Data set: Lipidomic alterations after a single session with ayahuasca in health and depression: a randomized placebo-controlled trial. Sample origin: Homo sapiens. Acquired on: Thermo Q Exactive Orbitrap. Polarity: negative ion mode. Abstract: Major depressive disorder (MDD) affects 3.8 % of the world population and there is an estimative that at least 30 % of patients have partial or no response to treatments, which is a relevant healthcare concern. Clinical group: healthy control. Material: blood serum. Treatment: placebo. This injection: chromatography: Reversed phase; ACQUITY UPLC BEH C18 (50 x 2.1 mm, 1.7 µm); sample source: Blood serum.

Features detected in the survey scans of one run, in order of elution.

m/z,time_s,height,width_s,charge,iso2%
353.0136,762,1.8e5,9,-,-
334.9701,762,1.8e5,8,-,-
439.2099,762,1.5e5,7,-,-
335.1266,763,3.3e5,44,-,-
211.0976,763,2.6e5,22,-,-
208.0155,763,2.2e5,13,-,-
149.0608,763,1.9e5,10,-,-
314.1684,763,1.9e5,9,-,-
357.1322,763,1.6e5,12,-,-
394.1734,764,3.7e5,98,-,-
311.1268,764,2.8e5,90,-,-
159.1026,764,2.2e5,15,-,-
153.0227,764,2.1e5,29,-,-
204.0264,764,1.9e5,6,-,-
353.3059,764,1.8e5,18,-,-
277.1294,764,1.7e5,6,-,-
291.1451,765,1.9e5,11,-,-
217.0136,766,3.0e5,12,-,-
203.0298,766,3.0e5,46,-,-
227.0538,766,2.8e5,25,-,-
424.1796,766,2.2e5,19,-,-
395.1659,766,2.2e5,28,-,-
323.1686,766,1.8e5,7,-,-
411.1790,766,3.3e5,61,-,-
475.1745,766,1.9e5,7,-,-
399.2748,766,1.8e5,5,-,-
343.1400,767,3.1e5,13,-,-
380.1566,767,2.7e5,12,-,-
438.1979,767,2.2e5,24,-,-
141.0921,767,2.0e5,20,-,-
447.2230,767,1.8e5,9,-,-
281.1394,767,1.6e5,7,-,-
295.0954,768,3.6e5,60,-,-
397.3321,768,2.5e5,17,-,-
369.1683,768,2.2e5,10,-,-
280.9786,768,2.2e5,16,-,-
459.2233,768,2.0e5,9,-,-
406.1717,768,2.0e5,5,-,-
536.2710,768,2.0e5,27,-,-
453.2263,768,1.6e5,4,-,-
